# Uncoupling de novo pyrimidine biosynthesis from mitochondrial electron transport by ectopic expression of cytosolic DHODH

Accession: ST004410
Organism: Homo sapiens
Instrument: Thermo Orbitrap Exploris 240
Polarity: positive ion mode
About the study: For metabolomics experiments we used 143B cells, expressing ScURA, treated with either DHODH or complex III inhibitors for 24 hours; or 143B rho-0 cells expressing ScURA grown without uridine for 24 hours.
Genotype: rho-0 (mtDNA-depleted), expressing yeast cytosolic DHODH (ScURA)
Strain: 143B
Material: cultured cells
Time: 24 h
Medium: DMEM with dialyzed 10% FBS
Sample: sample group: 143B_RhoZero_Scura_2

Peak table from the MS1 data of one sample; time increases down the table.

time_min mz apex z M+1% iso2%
9.28 710.078 5.3e5 - - -
9.28 190.082 4.4e5 - - -
9.28 621.319 3.4e5 - - -
9.28 621.444 3.0e5 - - -
9.28 97.991 1.9e5 - - -
9.28 247.094 1.7e5 - - -
9.28 525.030 1.5e5 - - -
9.28 567.970 1.4e5 - - -
9.28 580.950 1.4e5 1 44 34
9.28 594.560 1.3e5 2 79 -
9.28 677.352 1.2e5 - - -
9.28 760.585 1.1e5 1 46 -
9.28 551.954 8.7e4 - - -
9.28 794.580 8.4e4 - - -
9.28 335.279 8.0e4 - - -
9.28 295.114 7.7e4 - - -
9.28 662.898 6.9e4 - - -
9.28 677.925 6.3e4 - - -
9.29 709.792 5.0e5 1 12 -
9.29 621.194 1.9e5 - - -
9.29 212.101 1.6e5 - - -
9.29 105.074 1.1e5 - - -
9.29 679.640 1.1e5 - - -
9.29 545.949 9.9e4 - - -
9.29 824.264 9.9e4 - - -
9.29 823.261 9.6e4 - - -
9.29 605.947 8.6e4 - - -
9.29 565.799 8.6e4 - - -
9.29 766.546 7.8e4 - - -
9.29 659.748 7.7e4 - - -
9.29 388.181 6.4e4 - - -
9.29 549.510 6.1e4 - - -
9.31 484.277 5.7e5 1 19 -
9.31 710.221 4.1e5 - - -
9.31 828.090 2.9e5 - - -
9.31 680.926 2.0e5 - - -
9.31 677.638 1.2e5 - - -
9.31 681.499 8.9e4 - - -
9.31 827.756 8.8e4 - - -
9.31 719.091 8.2e4 - - -
9.31 857.170 8.0e4 - - -
9.31 611.066 6.4e4 - - -
9.33 177.051 5.2e5 - - -
9.33 134.045 3.3e5 - - -
9.33 683.967 2.5e5 - - -
9.33 680.783 1.1e5 - - -
9.33 794.246 8.6e4 - - -
9.33 262.051 6.2e4 - - -
9.33 209.173 6.2e4 - - -
9.34 828.424 2.1e5 - - -
9.34 709.648 2.0e5 - - -
9.34 677.495 1.3e5 - - -
9.34 828.591 1.3e5 - - -
9.34 596.187 1.2e5 - - -
9.34 779.975 1.1e5 - - -
9.34 319.114 1.0e5 - - -
9.34 545.961 9.0e4 - - -
9.34 679.497 8.5e4 - - -
9.34 531.989 7.1e4 - - -
9.36 364.065 3.7e5 - - -
9.36 681.069 2.8e5 - - -
9.36 828.257 2.7e5 - - -
9.36 649.945 1.1e5 - - -
9.36 794.413 9.2e4 - - -
9.36 386.047 6.4e4 - - -
9.37 709.935 5.8e5 - - -
9.37 303.048 2.4e5 - - -
9.37 551.967 2.2e5 - - -
9.37 621.570 2.0e5 - - -
9.37 621.695 1.6e5 - - -
9.37 240.143 1.3e5 - - -
9.39 681.356 1.5e5 - - -
9.39 212.102 1.2e5 - - -
9.39 199.032 1.2e5 - - -
9.39 621.820 9.2e4 - - -
9.39 286.238 7.0e4 - - -
9.40 744.083 2.4e5 1 27 -
9.40 710.365 2.3e5 - - -
9.40 827.923 1.8e5 - - -
9.40 621.068 1.0e5 - - -
9.40 343.040 9.6e4 - - -
9.40 595.936 9.1e4 - - -
9.42 205.155 1.6e5 - - -
9.42 333.058 1.4e5 - - -
9.42 566.050 8.0e4 - - -
9.42 261.037 7.7e4 - - -
9.42 373.051 7.1e4 - - -
9.42 646.627 6.9e4 - - -
9.43 283.019 9.9e4 - - -
9.43 351.069 6.4e4 - - -
9.45 596.062 1.3e5 - - -
9.45 375.115 8.8e4 - - -
9.45 593.185 6.5e4 - - -
9.46 299.085 1.3e5 - - -
9.46 206.152 8.0e4 - - -
9.46 380.858 7.0e4 - - -
9.50 350.156 1.2e6 1 14 -
9.50 148.060 3.4e5 - - -
9.50 408.161 1.6e5 - - -
9.51 327.080 7.1e5 1 12 -
9.51 710.508 1.4e5 - - -
9.51 343.054 8.8e4 - - -
9.51 290.146 8.5e4 - - -
9.51 596.312 8.0e4 - - -
9.51 447.039 7.7e4 - - -
9.51 287.087 6.8e4 - - -
9.51 237.955 6.4e4 - - -
9.53 646.484 7.9e4 - - -
9.54 122.071 1.2e5 - - -
9.54 240.925 8.3e4 - - -
9.54 709.888 6.6e4 - - -
9.56 404.026 1.5e5 - - -
9.56 328.941 6.3e4 - - -
9.57 230.964 1.6e5 - - -
9.57 298.097 1.6e5 - - -
9.57 208.982 1.3e5 - - -
9.57 187.000 1.2e5 - - -
9.57 238.038 1.0e5 - - -
9.59 779.975 1.3e5 - - -
9.59 218.984 1.1e5 - - -
9.61 365.106 8.4e4 - - -
9.61 175.144 7.5e4 - - -
9.62 340.081 1.1e5 - - -
9.64 235.165 9.6e5 1 11 -
9.64 236.957 9.8e4 - - -
9.64 212.090 9.0e4 - - -
9.65 217.155 2.7e5 1 14 -
9.65 715.145 2.1e5 - - -
9.65 768.081 6.4e4 - - -
9.67 746.099 2.4e5 1 29 -
9.67 613.160 1.5e5 1 22 -
9.67 213.095 6.5e4 - - -
9.67 671.074 6.3e4 - - -
9.68 669.079 1.3e5 - - -
9.70 330.073 9.1e4 - - -
9.72 234.077 3.4e5 - - -
9.72 857.370 1.4e5 - - -
9.72 340.894 8.6e4 - - -
9.72 318.912 8.2e4 - - -
9.72 259.093 7.1e4 - - -
9.73 714.977 3.4e5 - - -
9.76 590.090 2.2e5 1 20 -
9.76 612.072 9.7e4 - - -
9.76 354.036 6.4e4 - - -
9.76 203.007 6.1e4 - - -
9.78 142.948 3.9e5 - - -
9.78 262.907 3.6e5 - - -
9.78 146.165 2.8e5 - - -
9.79 164.930 2.7e5 - - -
9.79 382.866 1.2e5 - - -
9.79 284.889 1.1e5 - - -
9.79 186.912 9.8e4 - - -
9.79 128.954 9.0e4 - - -
9.79 714.309 7.0e4 - - -
9.79 261.121 6.1e4 - - -
9.81 779.428 3.9e5 - - -
9.81 857.571 1.2e5 - - -
9.83 263.087 4.9e5 1 10 -
9.83 779.519 4.4e5 - - -
9.83 660.057 8.7e4 - - -
9.83 780.066 7.8e4 - - -
9.84 211.119 2.0e5 - - -
9.84 245.077 1.9e5 - - -
9.84 285.069 1.6e5 - - -
9.84 286.032 7.2e4 - - -
9.86 270.058 6.5e5 1 10 -
9.86 249.072 5.6e5 1 9 -
9.86 271.054 2.2e5 - - -
9.86 659.748 1.4e5 - - -
9.86 659.980 9.4e4 - - -
9.86 212.056 8.1e4 - - -
9.87 714.643 8.6e5 - - -
9.87 293.134 7.9e5 1 11 -
9.87 230.066 4.0e5 1 9 -
9.87 351.140 8.5e4 - - -
9.87 857.871 6.2e4 - - -
9.89 714.727 7.9e5 - - -
9.89 779.610 4.5e5 - - -
9.89 203.150 3.8e5 1 9 -
9.89 714.393 2.5e5 - - -
9.89 779.246 1.4e5 - - -
9.89 612.767 7.5e4 - - -
9.91 714.476 5.2e5 3 159 -
9.91 779.702 3.9e5 - - -
9.91 857.170 1.0e5 - - -
9.92 779.884 2.5e5 - - -
9.92 212.099 1.8e5 1 18 -
9.92 212.103 7.1e4 - - -
9.92 563.949 6.3e4 - - -
9.94 506.958 8.6e5 1 9 3
9.94 660.940 1.1e5 - - -
9.94 530.034 6.2e4 - - -
9.95 474.992 3.6e5 1 10 -
9.95 364.203 2.6e5 2 40 -
9.95 659.671 1.5e5 - - -
9.95 682.923 9.2e4 - - -
9.95 289.981 9.1e4 - - -
9.95 233.655 8.0e4 - - -
9.95 523.972 7.6e4 - - -
9.95 547.972 6.2e4 - - -
